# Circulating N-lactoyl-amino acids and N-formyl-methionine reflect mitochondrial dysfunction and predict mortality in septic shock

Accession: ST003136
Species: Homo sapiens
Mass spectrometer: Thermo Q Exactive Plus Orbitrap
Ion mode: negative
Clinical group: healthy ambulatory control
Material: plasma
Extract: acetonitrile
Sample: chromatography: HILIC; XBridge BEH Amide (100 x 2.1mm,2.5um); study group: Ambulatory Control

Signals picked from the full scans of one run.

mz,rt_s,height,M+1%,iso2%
101.981,111,5.7e4,-,-
169.048,111,5.4e4,-,-
283.086,111,4.7e4,-,-
223.117,111,4.3e4,-,-
102.038,111,4.0e4,-,-
164.035,112,2.0e5,-,-
171.103,112,1.8e5,-,-
268.997,112,1.7e5,-,-
274.079,112,1.4e5,-,-
169.834,112,1.1e5,-,-
249.113,112,1.1e5,-,-
133.051,112,1.0e5,-,-
129.008,112,8.7e4,-,-
160.868,112,7.7e4,-,-
177.056,112,7.3e4,-,-
271.082,112,6.1e4,-,-
156.013,112,5.9e4,-,-
171.831,112,5.7e4,-,-
78.986,112,4.5e4,-,-
162.866,112,4.0e4,-,-
213.044,113,3.5e5,-,-
239.129,113,1.9e5,-,-
125.900,113,1.8e5,-,-
331.061,113,1.8e5,16,-
113.097,113,1.6e5,-,-
225.186,113,1.5e5,-,-
162.041,113,8.7e4,-,-
220.098,113,7.9e4,-,-
199.018,113,7.7e4,-,-
139.076,113,6.0e4,-,-
446.087,113,5.8e4,-,-
439.374,113,3.8e4,-,-
481.281,114,3.0e5,35,-
239.093,114,2.4e5,15,-
183.066,114,1.1e5,-,-
367.037,114,8.9e4,-,-
538.352,114,6.9e4,-,-
162.020,114,4.8e4,-,-
155.046,114,4.2e4,-,-
202.996,114,4.0e4,-,-
222.992,115,8.4e5,6,5
188.072,115,3.1e5,14,-
136.863,115,1.1e5,-,-
168.981,115,1.1e5,-,-
627.350,115,8.8e4,-,-
213.017,115,7.6e4,-,-
171.056,115,7.4e4,-,-
172.088,115,6.3e4,-,-
94.995,115,5.4e4,-,-
611.376,115,5.3e4,-,-
197.118,115,4.7e4,-,-
96.970,115,4.6e4,-,-
123.056,115,4.4e4,-,-
658.373,115,4.0e4,-,-
156.005,115,3.9e4,-,-
83.036,115,3.9e4,-,-
638.404,115,3.8e4,-,-
213.063,115,3.8e4,-,-
136.991,115,3.7e4,-,-
604.326,117,1.0e5,-,-
175.025,117,1.0e5,-,-
151.076,117,6.9e4,-,-
173.046,117,4.1e4,-,-
464.314,117,3.7e4,-,-
116.929,118,2.6e5,-,-
179.035,118,1.6e5,-,-
175.985,118,6.9e4,-,-
115.000,118,5.5e4,-,-
158.082,118,5.1e4,-,-
115.053,118,4.0e4,-,-
117.929,118,3.9e4,-,-
127.076,119,1.8e5,-,-
227.129,119,1.5e5,-,-
221.067,119,9.0e4,-,-
584.357,119,8.9e4,-,-
76.970,119,7.4e4,-,-
487.328,119,6.6e4,-,-
146.082,119,4.9e4,-,-
134.047,119,4.7e4,-,-
116.072,119,4.5e4,-,-
183.077,119,4.2e4,-,-
176.093,119,4.2e4,-,-
87.045,120,6.5e5,5,-
80.917,120,6.2e5,-,-
114.936,120,5.1e5,-,-
200.129,120,2.9e5,11,-
391.286,120,2.5e5,-,-
218.082,120,2.2e5,15,-
117.044,120,1.9e5,-,-
197.043,120,1.8e5,-,-
242.176,120,1.4e5,-,-
244.029,120,1.3e5,-,-
610.373,120,1.3e5,-,-
582.341,120,1.3e5,-,-
172.958,120,1.2e5,-,-
132.997,120,1.1e5,-,-
160.040,120,9.4e4,-,-
230.013,120,7.6e4,-,-
167.071,120,7.5e4,-,-
163.051,120,6.6e4,-,-
